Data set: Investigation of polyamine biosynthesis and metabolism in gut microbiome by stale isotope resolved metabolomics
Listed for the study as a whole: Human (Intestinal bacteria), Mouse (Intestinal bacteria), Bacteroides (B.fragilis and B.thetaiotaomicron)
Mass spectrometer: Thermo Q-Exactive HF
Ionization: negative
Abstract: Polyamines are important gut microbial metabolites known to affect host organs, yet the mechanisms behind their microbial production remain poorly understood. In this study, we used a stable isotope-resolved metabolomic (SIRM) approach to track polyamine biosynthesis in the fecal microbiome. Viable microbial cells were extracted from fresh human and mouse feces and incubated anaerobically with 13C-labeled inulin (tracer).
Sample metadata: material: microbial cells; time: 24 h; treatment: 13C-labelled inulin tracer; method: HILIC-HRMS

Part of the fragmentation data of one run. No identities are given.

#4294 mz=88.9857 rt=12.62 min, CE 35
strong (>30%): 88.9858 60.9911

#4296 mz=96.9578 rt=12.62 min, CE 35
strong (>30%): 96.9578
weak (<5%): 79.9551 78.9569

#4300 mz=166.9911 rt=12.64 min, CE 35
strong (>30%): 68.9936
medium (5-30%): 166.9912

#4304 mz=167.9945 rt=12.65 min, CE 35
strong (>30%): 68.9936
weak (<5%): 96.9400 69.9969

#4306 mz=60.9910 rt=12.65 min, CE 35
strong (>30%): 60.9911

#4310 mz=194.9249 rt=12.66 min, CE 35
strong (>30%): 96.9578

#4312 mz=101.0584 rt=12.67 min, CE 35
strong (>30%): 101.0585
weak (<5%): 60.9910 56.9938

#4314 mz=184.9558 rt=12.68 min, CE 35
strong (>30%): 184.9559 120.9941 104.9992 80.9629
medium (5-30%): 112.9348 96.9673 78.9568 58.9941
weak (<5%): 57.9735

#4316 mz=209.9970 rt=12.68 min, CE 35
strong (>30%): 151.0842 141.5953 83.3703 82.1821 72.4223 69.0178 68.9935 65.1235 57.2241 56.3766

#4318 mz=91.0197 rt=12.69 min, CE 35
strong (>30%): 74.9886
medium (5-30%): 91.0198 75.9600
weak (<5%): 75.9881 59.9652

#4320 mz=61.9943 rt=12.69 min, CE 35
strong (>30%): 61.9863 60.9911

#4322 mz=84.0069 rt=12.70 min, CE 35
strong (>30%): 61.8594 57.0324

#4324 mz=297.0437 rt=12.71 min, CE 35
strong (>30%): 297.0446 264.9822 149.0071
medium (5-30%): 282.9928 282.0139 281.0135 265.9824 223.0255 150.0066
weak (<5%): 92.9992

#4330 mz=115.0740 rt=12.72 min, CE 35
strong (>30%): 115.0741
medium (5-30%): 83.0116 71.0117
weak (<5%): 71.0479 65.0689 59.0117

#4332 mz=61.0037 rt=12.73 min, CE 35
strong (>30%): 60.9911

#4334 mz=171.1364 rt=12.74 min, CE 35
strong (>30%): 171.1366
medium (5-30%): 127.0742 99.9235
weak (<5%): 128.0776 115.9180 98.9357 78.9568

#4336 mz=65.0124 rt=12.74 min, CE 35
strong (>30%): 65.0124
weak (<5%): 64.0046 63.9905

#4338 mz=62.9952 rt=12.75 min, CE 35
strong (>30%): 61.9863
medium (5-30%): 62.9953

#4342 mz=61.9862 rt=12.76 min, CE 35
strong (>30%): 61.9863 60.9911

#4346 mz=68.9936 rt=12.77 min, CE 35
strong (>30%): 68.9936
weak (<5%): 68.0121

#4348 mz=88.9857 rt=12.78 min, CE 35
strong (>30%): 88.9858 60.9911

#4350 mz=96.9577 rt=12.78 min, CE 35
strong (>30%): 96.9578
medium (5-30%): 78.9568
weak (<5%): 79.9551

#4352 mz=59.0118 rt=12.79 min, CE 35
strong (>30%): 59.0118
weak (<5%): 57.9737

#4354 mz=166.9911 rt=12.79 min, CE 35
strong (>30%): 68.9936
medium (5-30%): 166.9912

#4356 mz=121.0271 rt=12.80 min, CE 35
strong (>30%): 121.0271 93.0323
medium (5-30%): 94.0356

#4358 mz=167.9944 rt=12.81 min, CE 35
strong (>30%): 68.9936

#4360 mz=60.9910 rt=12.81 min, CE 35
strong (>30%): 60.9911

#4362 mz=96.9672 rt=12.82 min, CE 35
strong (>30%): 78.9568
medium (5-30%): 79.9551

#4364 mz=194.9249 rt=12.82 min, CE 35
strong (>30%): 96.9578

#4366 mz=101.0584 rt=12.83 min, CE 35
strong (>30%): 101.0585
weak (<5%): 60.9911 56.9938

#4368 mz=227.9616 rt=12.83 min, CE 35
strong (>30%): 227.9618 163.9996 148.0049 112.9349 101.9996 70.0277
medium (5-30%): 149.0081 120.0100 80.9629
weak (<5%): 96.9577

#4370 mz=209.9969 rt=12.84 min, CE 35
strong (>30%): 166.0519 112.9349 68.9935
medium (5-30%): 166.9914 142.9901 121.0273 104.9938

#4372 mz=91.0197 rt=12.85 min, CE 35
strong (>30%): 91.0198 74.9886
medium (5-30%): 75.9600 59.9653
weak (<5%): 75.9881

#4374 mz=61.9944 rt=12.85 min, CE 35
strong (>30%): 61.9863 60.9911

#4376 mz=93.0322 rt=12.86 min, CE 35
strong (>30%): 93.0323
weak (<5%): 77.9568 76.9854 75.9881 74.9884 73.0093 65.0376 65.0123

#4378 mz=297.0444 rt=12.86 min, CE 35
strong (>30%): 297.0446 264.9821 149.0071
medium (5-30%): 282.9928 282.0135 281.0132 265.9819 223.0256 150.0067
weak (<5%): 92.9987 74.9884

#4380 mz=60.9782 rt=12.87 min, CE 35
strong (>30%): 60.9911

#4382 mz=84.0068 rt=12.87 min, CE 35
strong (>30%): 71.6831 59.5467 59.2108 58.8097 58.5022 51.6200 51.5878

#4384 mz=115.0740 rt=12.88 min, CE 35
strong (>30%): 115.0741
medium (5-30%): 83.0116 71.0117
weak (<5%): 84.0149 72.0152 59.0117

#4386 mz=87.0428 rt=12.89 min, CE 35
strong (>30%): 87.0429
weak (<5%): 73.0157 59.0055 58.0585 52.8995

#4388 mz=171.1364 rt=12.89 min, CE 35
strong (>30%): 171.1365
medium (5-30%): 127.0739
weak (<5%): 99.9233 78.9566

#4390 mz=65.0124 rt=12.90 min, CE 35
strong (>30%): 65.0124
weak (<5%): 64.0046 63.9905

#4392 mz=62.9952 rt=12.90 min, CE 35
strong (>30%): 61.9863
medium (5-30%): 62.9953

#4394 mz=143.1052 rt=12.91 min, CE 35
strong (>30%): 143.1053
weak (<5%): 127.9554 113.0202 100.0209 99.9233 99.0426 83.0116 79.9551

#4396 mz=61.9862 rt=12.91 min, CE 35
strong (>30%): 61.9863 60.9911

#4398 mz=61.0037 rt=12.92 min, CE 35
strong (>30%): 60.9911

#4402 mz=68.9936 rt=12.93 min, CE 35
strong (>30%): 68.9936

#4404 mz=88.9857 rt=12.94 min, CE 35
strong (>30%): 88.9858 60.9911

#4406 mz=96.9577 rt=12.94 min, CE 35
strong (>30%): 96.9578 78.9568
weak (<5%): 79.9551

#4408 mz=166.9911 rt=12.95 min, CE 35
strong (>30%): 68.9936
medium (5-30%): 166.9912

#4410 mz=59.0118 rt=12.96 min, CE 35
strong (>30%): 59.0118
weak (<5%): 57.9737
